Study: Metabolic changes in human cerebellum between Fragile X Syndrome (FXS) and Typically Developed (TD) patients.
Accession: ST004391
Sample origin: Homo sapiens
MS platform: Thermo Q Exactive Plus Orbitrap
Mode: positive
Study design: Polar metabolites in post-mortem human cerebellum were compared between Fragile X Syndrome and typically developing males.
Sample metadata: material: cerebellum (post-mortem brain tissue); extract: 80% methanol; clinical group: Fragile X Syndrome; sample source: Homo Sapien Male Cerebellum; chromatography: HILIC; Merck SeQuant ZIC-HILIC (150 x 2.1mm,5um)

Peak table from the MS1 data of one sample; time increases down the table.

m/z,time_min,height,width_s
295.129,6.48,1.9e5,23
212.103,6.48,8.6e4,122
235.080,6.48,8.3e4,63
328.103,6.48,7.7e4,13
213.085,6.48,6.7e4,29
244.129,6.48,5.4e4,19
278.080,6.48,5.3e4,7
118.081,6.48,5.0e4,7
273.048,6.48,4.6e4,7
257.074,6.48,4.5e4,10
280.150,6.48,4.1e4,12
110.060,6.48,3.3e4,53
164.092,6.48,3.3e4,28
223.119,6.48,3.0e4,15
156.007,6.48,3.0e4,23
158.045,6.48,2.9e4,9
123.079,6.48,2.2e4,29
162.983,6.48,2.1e4,12
160.108,6.51,2.5e5,15
130.086,6.51,2.4e5,13
212.106,6.51,1.1e5,125
239.106,6.51,3.5e4,41
318.106,6.51,3.4e4,19
209.059,6.51,3.2e4,25
255.025,6.51,3.2e4,9
377.229,6.51,2.2e4,13
124.087,6.53,2.0e5,23
251.069,6.53,1.8e5,12
258.054,6.53,7.1e4,13
267.038,6.53,6.7e4,26
260.053,6.53,6.1e4,25
291.085,6.53,6.1e4,9
313.067,6.53,5.2e4,10
162.050,6.53,5.1e4,9
334.172,6.53,4.8e4,16
223.049,6.53,4.5e4,18
171.033,6.53,4.3e4,13
250.086,6.53,3.3e4,16
212.112,6.53,2.8e4,13
132.150,6.53,2.7e4,35
270.145,6.55,1.9e5,23
256.059,6.55,1.8e5,12
216.123,6.55,4.0e4,64
212.109,6.55,3.8e4,45
176.992,6.55,3.4e4,10
280.096,6.55,3.0e4,23
180.102,6.55,2.9e4,18
392.287,6.55,2.1e4,6
261.200,6.58,1.8e5,22
155.010,6.58,1.3e5,12
304.186,6.58,1.3e5,19
212.085,6.58,1.1e5,87
118.082,6.58,6.7e4,10
200.068,6.58,5.2e4,12
198.974,6.58,4.7e4,12
98.985,6.58,4.7e4,19
499.291,6.58,3.8e4,15
122.077,6.58,3.6e4,42
166.032,6.58,3.5e4,9
238.074,6.58,3.4e4,6
114.980,6.58,3.4e4,22
128.071,6.58,3.3e4,37
296.132,6.58,3.0e4,19
285.200,6.58,3.0e4,48
269.034,6.58,3.0e4,15
209.069,6.58,2.8e4,15
289.200,6.58,2.8e4,12
156.077,6.58,2.7e4,12
332.193,6.60,1.7e5,19
164.074,6.60,1.7e5,10
221.113,6.60,1.6e5,32
244.094,6.60,1.6e5,12
161.111,6.60,4.7e4,135
234.097,6.60,3.2e4,9
206.083,6.60,3.0e4,19
155.081,6.60,2.6e4,12
97.040,6.60,2.5e4,16
168.102,6.60,1.9e4,9
257.124,6.63,2.3e5,22
147.047,6.63,1.7e5,13
117.074,6.63,1.5e5,9
398.264,6.63,4.3e4,80
88.079,6.63,3.7e4,36
153.054,6.63,3.3e4,9
282.179,6.65,8.2e4,22
203.103,6.65,4.8e4,19
221.074,6.65,3.3e4,66
89.079,6.68,2.7e5,130
517.169,6.68,5.1e4,12
214.180,6.68,3.6e4,17
372.198,6.68,2.9e4,6
201.976,6.68,2.5e4,17
303.166,6.70,6.1e4,20
324.053,6.70,3.5e4,12
285.095,6.70,3.1e4,10
289.151,6.70,2.8e4,13
684.201,6.70,2.4e4,12
116.066,6.72,2.7e5,12
224.128,6.72,1.2e5,127
116.085,6.72,8.6e4,6
116.063,6.72,7.3e4,9
75.094,6.72,4.6e4,108
116.111,6.72,4.3e4,6
345.224,6.72,4.0e4,9
125.082,6.72,3.1e4,50
256.916,6.72,2.8e4,10
127.123,6.72,2.6e4,19
152.107,6.72,2.5e4,10
116.078,6.75,1.1e5,10
116.058,6.75,1.0e5,12
169.017,6.75,9.5e4,12
116.053,6.75,7.7e4,20
176.128,6.75,7.2e4,15
318.166,6.75,5.4e4,16
116.056,6.75,4.7e4,10
786.163,6.75,3.7e4,16
159.986,6.75,3.7e4,83
302.207,6.75,3.3e4,9
155.118,6.75,3.1e4,20
183.149,6.75,2.2e4,19
215.139,6.77,9.2e4,12
254.043,6.77,5.6e4,13
124.041,6.77,3.6e4,36
140.082,6.77,3.6e4,15
93.041,6.77,2.7e4,22
234.185,6.77,2.5e4,9
128.082,6.77,2.4e4,13
147.076,6.80,2.8e5,16
327.158,6.80,2.6e5,12
157.097,6.80,1.7e5,13
281.113,6.80,1.6e5,22
259.086,6.80,1.1e5,10
461.138,6.80,5.4e4,10
231.134,6.80,5.4e4,29
471.284,6.80,4.4e4,23
154.134,6.80,3.8e4,61
160.034,6.80,3.8e4,7
111.044,6.80,3.6e4,15
98.072,6.80,3.5e4,77
98.060,6.80,3.4e4,16
199.011,6.80,2.9e4,41
303.095,6.80,2.7e4,7
206.102,6.82,2.4e5,13
300.202,6.82,8.3e4,12
269.111,6.82,8.2e4,12
126.092,6.82,7.6e4,16
162.907,6.82,4.3e4,83
171.100,6.82,3.6e4,58
307.948,6.82,3.1e4,53
157.984,6.82,3.0e4,9
91.055,6.85,1.9e5,13
84.081,6.85,1.5e5,13
227.079,6.85,1.1e5,7
320.054,6.85,9.9e4,13
445.164,6.85,9.1e4,19
344.075,6.85,5.8e4,13
371.239,6.85,4.2e4,16
196.118,6.85,3.7e4,10
316.212,6.85,3.4e4,86
142.134,6.85,2.9e4,12
255.155,6.85,2.8e4,17
119.049,6.87,2.8e5,10
211.105,6.87,1.5e5,10
226.045,6.87,1.2e5,13
95.050,6.87,8.8e4,15
193.082,6.87,5.3e4,10
235.028,6.87,3.8e4,7
319.161,6.87,3.1e4,10
424.363,6.87,2.2e4,9
293.135,6.87,2.2e4,6
147.044,6.89,2.6e5,13
283.126,6.89,1.3e5,15
304.150,6.89,1.1e5,13
118.065,6.89,8.3e4,17
341.182,6.89,8.1e4,20
199.069,6.89,7.8e4,15
279.027,6.89,5.3e4,13
248.132,6.89,5.2e4,17
121.065,6.89,5.1e4,15
322.187,6.89,4.6e4,15
259.037,6.89,4.2e4,9
231.111,6.89,3.2e4,20
302.160,6.89,3.2e4,12
480.256,6.89,3.0e4,10
576.465,6.89,3.0e4,29
347.229,6.89,2.8e4,16
256.069,6.92,1.5e5,13
133.061,6.92,1.0e5,10
172.133,6.92,1.0e5,26
115.050,6.92,7.2e4,12
250.022,6.92,5.6e4,12
120.102,6.92,4.5e4,50
266.013,6.92,4.3e4,83
90.055,6.92,3.3e4,15
242.175,6.92,2.8e4,15
244.190,6.92,2.4e4,7
319.113,6.94,1.7e5,12
175.058,6.94,6.9e4,12
224.059,6.94,5.6e4,9
299.100,6.94,4.7e4,13
